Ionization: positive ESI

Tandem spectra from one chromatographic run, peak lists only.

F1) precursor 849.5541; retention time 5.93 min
177.1142: 7, 184.0769: 10, 307.2684: 8, 325.3203: 15, 735.4492: 19, 736.4644: 7, 829.5317: 6, 845.5287: 17, 845.6022: 28, 846.5397: 25, 847.4482: 11, 847.4843: 10, 847.5447: 18, 849.5552: 1000

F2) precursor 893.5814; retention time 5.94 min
89.0621: 30, 133.0885: 19, 165.0939: 21, 307.2649: 43, 325.3202: 33, 412.3190: 18, 751.4301: 19, 779.4969: 16, 889.5503: 38, 889.6322: 55, 890.5400: 35, 890.6251: 17, 891.5283: 25, 893.5792: 1000

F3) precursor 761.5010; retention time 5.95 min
133.0846: 17, 167.1091: 20, 177.1128: 17, 231.1156: 16, 325.3180: 40, 463.2471: 16, 569.3307: 20, 647.4053: 20, 724.5119: 16, 757.4883: 26, 758.4701: 22, 759.3951: 22, 759.4575: 35, 761.5034: 1000

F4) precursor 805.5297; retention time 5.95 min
133.0880: 32, 135.1189: 38, 227.1335: 32, 325.3275: 139, 326.3221: 63, 397.1703: 35, 691.4306: 33, 707.4966: 32, 801.4897: 137, 802.4896: 72, 802.5995: 73, 803.4464: 54, 803.5388: 43, 805.5303: 1000

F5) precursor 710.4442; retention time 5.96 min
85.1028: 49, 89.0600: 138, 133.0839: 94, 171.1028: 65, 177.1057: 45, 184.0752: 80, 219.1215: 53, 254.1319: 50, 699.4533: 57, 707.4335: 81, 707.9671: 244, 708.4646: 261, 708.5632: 1000, 710.4457: 547

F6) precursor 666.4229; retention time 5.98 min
89.0606: 114, 133.0861: 164, 177.1125: 89, 221.1376: 96, 308.2076: 31, 414.2723: 54, 603.4124: 37, 663.4042: 131, 663.9375: 166, 664.4406: 132, 664.5371: 1000, 666.4172: 629

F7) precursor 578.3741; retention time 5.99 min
89.0585: 186, 133.0872: 116, 155.0986: 59, 177.1118: 124, 220.1540: 54, 221.1363: 53, 265.1632: 61, 382.3650: 48, 567.3661: 79, 567.8728: 55, 575.3588: 122, 575.8895: 100, 576.3874: 107, 576.4826: 1000

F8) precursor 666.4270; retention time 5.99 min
89.0599: 139, 133.0853: 127, 155.0986: 45, 177.1115: 57, 199.1206: 52, 221.1409: 44, 243.1508: 65, 254.1423: 50, 265.1635: 44, 656.4380: 41, 663.4206: 80, 663.9353: 268, 664.4357: 180, 664.5368: 1000

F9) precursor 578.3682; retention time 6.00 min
85.1021: 53, 89.0598: 132, 102.0697: 41, 133.0866: 205, 155.0975: 53, 177.1130: 145, 199.1245: 68, 221.1403: 52, 243.1527: 51, 575.3483: 55, 575.8825: 189, 576.3904: 136, 576.4834: 959, 578.3640: 1000

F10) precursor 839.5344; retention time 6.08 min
133.0860: 9, 184.0699: 14, 185.0832: 6, 227.1975: 40, 228.2039: 20, 235.1646: 7, 297.7018: 6, 423.2489: 6, 639.3552: 11, 835.5783: 22, 836.5317: 7, 836.5856: 15, 837.5560: 22, 839.5316: 1000

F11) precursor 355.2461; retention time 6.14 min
102.0892: 5, 113.0706: 7, 130.0967: 11, 282.2831: 10, 353.2745: 9, 353.3412: 7, 355.2458: 1000

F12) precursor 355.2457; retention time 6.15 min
81.0720: 14, 88.0748: 18, 95.0851: 12, 113.0668: 14, 183.0774: 15, 205.1913: 17, 223.1301: 12, 281.2495: 12, 282.2795: 33, 283.2628: 14, 331.2967: 15, 353.2705: 20, 353.3558: 19, 355.2464: 1000

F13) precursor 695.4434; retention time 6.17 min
89.0583: 67, 133.0855: 95, 144.0785: 25, 155.0981: 26, 177.1123: 121, 184.0740: 23, 221.1371: 53, 243.1516: 39, 265.1660: 51, 684.4457: 42, 692.4288: 102, 692.9567: 316, 693.4736: 640, 695.4362: 1000

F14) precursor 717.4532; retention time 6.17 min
89.0595: 82, 133.0855: 185, 177.1109: 88, 221.1407: 110, 241.2177: 33, 243.1515: 35, 265.1667: 32, 706.4528: 48, 706.9650: 47, 714.4121: 43, 714.4506: 38, 714.9708: 315, 715.4750: 313, 717.4504: 1000

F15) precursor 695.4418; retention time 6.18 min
85.1009: 27, 89.0619: 52, 133.0850: 136, 177.1122: 60, 184.0743: 24, 199.1288: 31, 221.1375: 48, 243.1503: 35, 265.1600: 30, 684.4467: 40, 692.4203: 57, 692.9578: 257, 693.4702: 579, 695.4384: 1000

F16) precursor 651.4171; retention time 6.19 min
89.0599: 96, 133.0853: 87, 177.1123: 79, 199.1246: 29, 221.1388: 59, 232.1307: 34, 243.1508: 28, 265.1664: 25, 640.4189: 52, 640.9252: 24, 648.4012: 50, 648.9315: 244, 649.4426: 333, 651.4120: 1000

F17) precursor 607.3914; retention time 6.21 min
85.1003: 32, 89.0600: 113, 133.0854: 138, 155.0995: 31, 177.1117: 101, 199.1237: 30, 221.1381: 54, 232.1287: 26, 596.3974: 25, 596.8945: 31, 604.3697: 58, 604.8979: 82, 605.4171: 202, 607.3849: 1000

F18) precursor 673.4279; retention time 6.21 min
85.1030: 26, 89.0605: 70, 133.0857: 126, 177.1118: 108, 199.1270: 35, 221.1386: 53, 243.1544: 30, 265.1601: 28, 662.4377: 28, 662.9313: 43, 670.4184: 38, 670.9467: 234, 671.4418: 185, 673.4241: 1000

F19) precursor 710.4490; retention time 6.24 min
89.0595: 113, 122.0647: 29, 133.0842: 102, 177.1105: 52, 221.1371: 63, 225.0970: 33, 301.2785: 30, 333.1880: 48, 699.4565: 31, 706.4623: 35, 707.4902: 684, 707.9620: 256, 708.4918: 427, 710.4434: 1000

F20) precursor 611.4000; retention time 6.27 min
89.0594: 263, 133.0849: 222, 144.0776: 63, 166.0932: 70, 177.1128: 125, 199.1220: 68, 221.1394: 72, 232.1275: 63, 294.2129: 55, 607.3798: 70, 607.8865: 1000, 608.3876: 767, 608.8889: 168, 609.3840: 76

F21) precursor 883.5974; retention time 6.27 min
89.0607: 6, 115.0874: 11, 117.0883: 5, 133.0822: 7, 184.0709: 5, 227.1239: 6, 371.3305: 19, 475.2992: 6, 862.5863: 6, 879.5451: 8, 879.6386: 25, 880.6653: 16, 881.5760: 35, 883.5965: 1000

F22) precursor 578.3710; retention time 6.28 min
85.1018: 40, 89.0595: 126, 133.0853: 180, 155.0996: 33, 166.0893: 40, 177.1113: 121, 199.1238: 28, 210.1148: 42, 221.1352: 51, 567.3780: 40, 575.4145: 625, 575.8912: 98, 576.4163: 229, 578.3635: 1000

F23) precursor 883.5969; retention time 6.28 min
133.0912: 5, 177.1115: 6, 227.1291: 7, 282.2792: 5, 371.3275: 11, 393.3066: 10, 541.3445: 5, 879.6466: 24, 880.6332: 14, 881.5774: 41, 883.5962: 1000

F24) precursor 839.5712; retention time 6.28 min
133.0842: 7, 184.0746: 5, 371.3242: 7, 511.2443: 6, 835.6199: 21, 836.6218: 9, 837.5536: 43, 839.5714: 1000

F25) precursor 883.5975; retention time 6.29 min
89.0600: 14, 463.2432: 5, 879.5183: 6, 879.6476: 23, 880.5677: 7, 880.6494: 23, 881.5874: 26, 883.5959: 1000

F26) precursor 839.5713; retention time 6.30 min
153.1271: 6, 241.1414: 6, 835.6241: 14, 836.6190: 12, 837.5571: 26, 837.6224: 6, 839.5702: 1000

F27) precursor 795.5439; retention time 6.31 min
133.0844: 10, 774.5822: 5, 791.4653: 5, 791.5902: 28, 792.5193: 5, 792.5984: 11, 793.5239: 41, 795.5430: 1000

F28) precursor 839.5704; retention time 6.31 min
89.0595: 7, 133.0796: 5, 184.0728: 8, 835.5473: 7, 835.6094: 22, 836.6162: 20, 837.5497: 27, 839.5701: 1000

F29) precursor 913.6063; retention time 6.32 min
89.0599: 7, 909.6553: 49, 910.6602: 17, 911.6288: 6, 913.6061: 1000

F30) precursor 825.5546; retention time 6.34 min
184.0710: 7, 821.5953: 19, 822.6020: 10, 825.5546: 1000

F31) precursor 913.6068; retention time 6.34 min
89.0602: 8, 133.0825: 6, 909.6514: 21, 910.6542: 15, 911.6619: 8, 913.6055: 1000

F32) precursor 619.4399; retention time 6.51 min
540.0059: 8, 619.4396: 1000

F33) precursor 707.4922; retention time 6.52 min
704.5441: 6, 707.4919: 1000

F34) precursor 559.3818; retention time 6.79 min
89.0601: 18, 131.0730: 9, 133.0773: 12, 184.0724: 10, 191.1049: 11, 194.1282: 15, 263.1333: 9, 383.2849: 11, 539.3907: 11, 556.3535: 13, 556.4433: 17, 557.3668: 19, 557.4132: 16, 559.3816: 1000

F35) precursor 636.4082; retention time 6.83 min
89.0586: 46, 125.0011: 23, 133.0863: 75, 155.0979: 26, 177.1102: 33, 184.0730: 196, 188.1040: 22, 221.1393: 23, 625.4134: 27, 625.9125: 33, 633.4495: 236, 633.9255: 113, 634.4322: 233, 636.4055: 1000

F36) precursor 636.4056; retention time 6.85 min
89.0582: 72, 133.0861: 61, 177.1123: 95, 184.0719: 328, 232.1302: 29, 243.1510: 35, 559.4166: 26, 604.4258: 24, 625.4169: 43, 633.4559: 550, 633.9265: 157, 634.4363: 217, 634.4562: 231, 636.4045: 1000

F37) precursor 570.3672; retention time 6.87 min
89.0598: 54, 133.0847: 49, 155.0975: 17, 177.1127: 45, 188.1032: 17, 232.1312: 20, 461.2613: 20, 559.3771: 48, 559.8789: 24, 567.3559: 33, 567.8773: 33, 568.3493: 19, 568.3940: 59, 570.3654: 1000

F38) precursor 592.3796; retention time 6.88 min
144.0775: 43, 155.0995: 32, 177.1126: 38, 281.2939: 34, 282.2802: 27, 411.3669: 26, 412.3644: 50, 581.3878: 25, 581.8865: 35, 589.4272: 506, 589.8963: 89, 590.4323: 227, 590.5143: 51, 592.3797: 1000

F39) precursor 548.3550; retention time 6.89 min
89.0586: 54, 133.0866: 38, 144.0759: 18, 177.1095: 31, 210.1165: 21, 254.1430: 24, 439.2597: 22, 537.3590: 43, 537.8607: 42, 545.3618: 145, 545.3996: 151, 545.8744: 54, 546.3755: 101, 548.3549: 1000

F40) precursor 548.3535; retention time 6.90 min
89.0596: 63, 133.0952: 19, 166.0899: 22, 177.1144: 28, 188.1009: 24, 210.1218: 28, 232.1278: 25, 276.1598: 27, 537.3605: 60, 537.8676: 54, 545.4044: 303, 545.8708: 67, 546.3787: 162, 548.3528: 1000

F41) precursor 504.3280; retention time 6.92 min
89.0595: 70, 133.0852: 65, 144.0769: 37, 166.0907: 36, 177.1108: 57, 188.1036: 24, 493.3360: 47, 493.8405: 42, 501.3269: 83, 501.3764: 111, 501.8502: 22, 502.3479: 72, 502.3770: 58, 504.3265: 1000

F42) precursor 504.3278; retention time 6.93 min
89.0594: 85, 133.0871: 38, 177.1118: 28, 188.1039: 39, 210.1193: 17, 395.2253: 26, 493.3329: 36, 493.8413: 21, 501.3425: 227, 501.3720: 196, 501.8278: 22, 502.3453: 95, 502.3806: 67, 504.3270: 1000

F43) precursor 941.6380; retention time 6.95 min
89.0591: 11, 133.0873: 8, 243.1465: 5, 937.6799: 29, 938.6789: 14, 941.6379: 1000

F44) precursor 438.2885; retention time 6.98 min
89.0608: 44, 122.0656: 15, 124.0806: 24, 127.1130: 16, 133.0838: 33, 144.0770: 21, 157.1008: 45, 174.1226: 17, 177.1106: 37, 188.1019: 26, 435.2816: 40, 435.7795: 68, 436.2936: 18, 438.2874: 1000

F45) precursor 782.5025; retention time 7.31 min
85.1017: 15, 89.0591: 51, 133.0877: 79, 155.0995: 13, 177.1127: 39, 210.1155: 17, 232.1260: 15, 283.2625: 49, 771.5073: 15, 772.0114: 14, 779.5478: 432, 780.0217: 134, 780.5411: 254, 782.5002: 1000

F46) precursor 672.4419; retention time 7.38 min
89.0599: 70, 124.0802: 21, 133.0865: 83, 155.0999: 21, 166.0903: 16, 177.1113: 53, 199.1264: 22, 221.1377: 39, 265.1673: 17, 283.2628: 33, 661.4461: 22, 669.9575: 109, 670.4585: 100, 672.4344: 1000

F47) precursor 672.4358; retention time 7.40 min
89.0593: 42, 133.0853: 35, 177.1125: 39, 199.1283: 18, 221.1386: 21, 276.1558: 16, 283.2599: 16, 661.4421: 21, 661.9478: 25, 662.4463: 13, 669.4296: 21, 669.9541: 136, 670.4576: 121, 672.4351: 1000

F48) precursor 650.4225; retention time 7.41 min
89.0593: 46, 133.0852: 58, 166.0898: 15, 177.1126: 33, 184.0728: 21, 188.1035: 17, 210.1171: 14, 254.1441: 14, 639.4349: 24, 639.9337: 14, 647.4704: 108, 647.9446: 113, 648.4499: 88, 650.4214: 1000

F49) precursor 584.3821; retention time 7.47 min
89.0601: 27, 133.0854: 38, 177.1117: 33, 188.1024: 14, 210.1156: 12, 221.1388: 14, 254.1453: 15, 461.2709: 12, 573.3904: 31, 573.8942: 28, 581.3759: 11, 581.9050: 65, 582.4056: 54, 584.3820: 1000

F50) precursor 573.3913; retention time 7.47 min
89.0608: 1000, 133.0851: 809, 144.0770: 287, 166.0890: 609, 177.1115: 593, 188.1029: 688, 210.1170: 400, 232.1304: 534, 254.1433: 463, 276.1575: 215, 570.3619: 335, 570.8560: 289, 571.4135: 225, 573.3921: 483

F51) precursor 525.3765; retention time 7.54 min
523.3613: 130, 525.3762: 1000

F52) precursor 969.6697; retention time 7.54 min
133.0861: 6, 523.3627: 7, 965.7151: 40, 966.7261: 16, 967.7298: 6, 969.6694: 1000

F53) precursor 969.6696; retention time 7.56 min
89.0618: 7, 177.1238: 6, 523.3604: 14, 965.7108: 33, 966.6528: 5, 966.7191: 15, 967.5790: 6, 967.6758: 11, 967.7448: 6, 967.8152: 7, 969.6681: 1000

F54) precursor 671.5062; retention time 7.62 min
133.0879: 23, 155.0984: 19, 181.1166: 20, 184.0740: 26, 188.1010: 21, 311.2924: 47, 399.2189: 20, 401.2193: 19, 651.5417: 20, 654.4586: 20, 668.4449: 31, 669.4229: 22, 669.4630: 26, 671.5068: 1000

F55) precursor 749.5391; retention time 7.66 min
749.5392: 1000

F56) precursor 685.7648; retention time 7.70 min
89.0586: 84, 133.0851: 66, 166.0905: 21, 177.1090: 33, 210.1173: 52, 265.1626: 40, 309.1783: 25, 678.1174: 21, 678.4332: 32, 678.7514: 22, 683.5199: 40, 683.7744: 139, 684.1122: 174, 685.7609: 1000

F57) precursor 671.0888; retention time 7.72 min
89.0600: 70, 117.0905: 21, 133.0852: 44, 144.0779: 41, 177.1140: 45, 188.1036: 29, 210.1159: 37, 232.1283: 35, 663.4221: 23, 663.7612: 41, 668.4521: 22, 669.1007: 231, 669.4362: 192, 671.0874: 1000

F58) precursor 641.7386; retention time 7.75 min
89.0602: 65, 133.0865: 75, 146.0942: 20, 166.0882: 27, 177.1120: 31, 188.1029: 30, 221.1364: 22, 336.2587: 22, 634.4065: 51, 634.7401: 19, 639.4583: 27, 639.7480: 109, 640.0865: 107, 641.7353: 1000

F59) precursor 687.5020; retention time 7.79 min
685.4637: 15, 687.5012: 1000

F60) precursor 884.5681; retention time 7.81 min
89.0602: 13, 133.0851: 30, 166.0900: 16, 177.1110: 15, 851.5682: 18, 852.0693: 18, 852.5754: 19, 880.6040: 347, 881.6063: 189, 882.0918: 135, 882.1701: 11, 882.5943: 166, 884.5674: 1000

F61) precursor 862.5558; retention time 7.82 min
89.0599: 26, 133.0854: 20, 177.1115: 17, 221.1424: 9, 311.2927: 31, 312.2993: 18, 829.5515: 9, 830.0500: 11, 831.0499: 7, 851.5615: 10, 859.5530: 10, 860.0767: 142, 860.5789: 176, 862.5545: 1000

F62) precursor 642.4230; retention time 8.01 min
89.0601: 34, 133.0854: 33, 177.1120: 32, 188.1056: 13, 221.1356: 14, 483.2803: 15, 609.4208: 22, 609.9243: 22, 610.4267: 12, 631.4300: 29, 631.9341: 16, 639.9471: 70, 640.4475: 65, 642.4244: 1000

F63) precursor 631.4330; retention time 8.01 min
89.0596: 872, 133.0854: 1000, 144.0772: 295, 166.0896: 424, 177.1111: 683, 188.1029: 368, 210.1160: 355, 221.1380: 270, 232.1282: 349, 254.1417: 372, 276.1550: 230, 505.2922: 251, 628.3975: 285, 628.8996: 235

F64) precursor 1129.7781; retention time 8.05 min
1125.8264: 23, 1126.8265: 11, 1129.7786: 1000

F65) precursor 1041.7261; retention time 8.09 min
1037.7679: 15, 1038.7762: 7, 1041.7258: 1000

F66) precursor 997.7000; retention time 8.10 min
993.7477: 20, 994.7526: 8, 997.7001: 1000

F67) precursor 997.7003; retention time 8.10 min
993.7469: 25, 994.7472: 10, 997.7007: 1000

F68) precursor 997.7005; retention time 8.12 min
89.0604: 5, 993.7480: 23, 994.7516: 11, 997.7001: 1000

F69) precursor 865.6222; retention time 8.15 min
861.6713: 8, 865.6227: 1000

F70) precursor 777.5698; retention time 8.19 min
773.6169: 9, 777.5704: 1000

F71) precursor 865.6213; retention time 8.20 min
861.6678: 7, 865.6222: 1000

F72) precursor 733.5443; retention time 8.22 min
733.5448: 1000

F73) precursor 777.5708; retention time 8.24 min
773.6143: 8, 777.5703: 1000

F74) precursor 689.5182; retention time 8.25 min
689.5182: 1000, 689.8704: 10, 689.9597: 6

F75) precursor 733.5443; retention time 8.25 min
733.5440: 1000

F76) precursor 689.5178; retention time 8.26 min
689.5184: 1000, 689.8698: 12, 689.9600: 8

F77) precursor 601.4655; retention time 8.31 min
601.4653: 1000, 601.7930: 12, 601.8787: 8

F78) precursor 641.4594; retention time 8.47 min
109.1022: 11, 117.0903: 11, 133.0857: 16, 157.0998: 11, 339.3317: 20, 623.4227: 11, 623.5150: 18, 637.4580: 16, 638.4754: 14, 639.3829: 16, 639.4338: 17, 639.4762: 21, 639.5220: 17, 641.4598: 1000

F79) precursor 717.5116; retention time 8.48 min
157.1234: 8, 159.1186: 9, 254.8425: 9, 282.2741: 9, 359.3483: 12, 701.4895: 9, 713.5105: 13, 713.9980: 15, 714.5107: 12, 714.5488: 11, 714.9880: 14, 715.4931: 41, 715.5359: 33, 717.5109: 1000

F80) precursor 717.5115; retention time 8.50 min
125.0952: 30, 133.0869: 19, 175.1307: 23, 199.1521: 18, 283.1979: 21, 372.2963: 18, 713.5008: 30, 714.0154: 28, 714.4498: 23, 714.5010: 31, 714.5286: 34, 715.5319: 107, 715.9608: 17, 717.5132: 1000

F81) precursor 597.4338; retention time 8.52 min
87.0472: 10, 89.0613: 14, 117.0898: 20, 133.0858: 13, 227.1806: 10, 280.2692: 11, 282.2779: 23, 283.2785: 10, 579.4882: 15, 580.5491: 11, 595.4194: 18, 595.4405: 19, 595.5383: 35, 597.4332: 1000

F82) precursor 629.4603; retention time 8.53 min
97.0618: 8, 117.0964: 8, 245.1466: 8, 276.1543: 10, 281.2403: 8, 314.3001: 11, 355.2138: 8, 368.3354: 10, 626.3967: 12, 626.4753: 27, 626.9406: 9, 627.4666: 49, 627.9271: 16, 629.4597: 1000

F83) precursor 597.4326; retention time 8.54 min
188.1311: 17, 228.1425: 17, 282.2767: 56, 283.2813: 21, 317.1760: 37, 318.1747: 16, 325.3232: 17, 442.2953: 19, 579.4861: 25, 580.5472: 20, 594.4175: 17, 595.4554: 18, 595.5282: 25, 597.4350: 1000

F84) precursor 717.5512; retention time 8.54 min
157.1392: 11, 185.0986: 12, 377.3279: 23, 386.2418: 11, 587.3141: 13, 696.5604: 12, 697.5131: 11, 713.9710: 32, 714.4770: 34, 714.5344: 23, 714.5854: 19, 714.9958: 14, 715.5151: 64, 717.5490: 1000

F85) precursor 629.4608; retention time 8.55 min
81.0330: 13, 133.0843: 15, 175.1252: 14, 211.0947: 12, 214.1560: 11, 368.3258: 15, 383.3356: 13, 626.4393: 20, 626.4877: 23, 626.5721: 13, 627.3478: 18, 627.4549: 43, 627.4818: 47, 629.4600: 1000

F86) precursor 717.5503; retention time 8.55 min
83.0851: 12, 89.0555: 16, 137.1351: 12, 161.1294: 15, 713.4778: 13, 713.9919: 27, 714.4938: 41, 714.5524: 14, 714.5838: 14, 714.9888: 17, 715.4169: 16, 715.4689: 36, 715.5164: 67, 717.5501: 1000

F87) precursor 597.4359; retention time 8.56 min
88.0822: 30, 181.1185: 37, 193.1295: 33, 264.2599: 32, 282.2789: 79, 317.1669: 94, 317.1997: 33, 409.3334: 30, 579.5482: 60, 594.5042: 66, 595.3784: 35, 595.4545: 63, 595.5345: 62, 597.4349: 1000

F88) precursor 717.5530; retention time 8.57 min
227.1529: 18, 229.1564: 20, 347.1745: 29, 375.2256: 22, 411.3850: 23, 634.4384: 22, 634.9432: 25, 713.5004: 25, 713.9888: 51, 714.4926: 85, 714.5414: 30, 715.4899: 98, 715.5339: 164, 717.5480: 1000

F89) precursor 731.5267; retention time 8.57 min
133.0865: 94, 403.2297: 85, 407.3734: 89, 491.3378: 68, 699.0059: 66, 719.4503: 76, 727.5220: 66, 728.2173: 68, 728.5084: 118, 728.5546: 102, 728.5901: 97, 729.5317: 238, 730.0188: 85, 731.5292: 1000

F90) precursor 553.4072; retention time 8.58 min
85.0971: 16, 86.1018: 17, 131.0819: 62, 133.9809: 20, 188.1046: 20, 282.2724: 46, 481.4606: 17, 506.4649: 72, 550.5014: 26, 550.7042: 19, 551.3865: 37, 551.4365: 81, 551.5131: 21, 553.4077: 1000

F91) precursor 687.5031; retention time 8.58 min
117.0595: 19, 139.1132: 23, 155.0820: 22, 172.1061: 19, 397.7247: 19, 429.2539: 25, 627.4902: 22, 684.4696: 30, 684.5231: 49, 684.5654: 25, 685.4178: 19, 685.4769: 62, 685.5456: 49, 687.5013: 1000
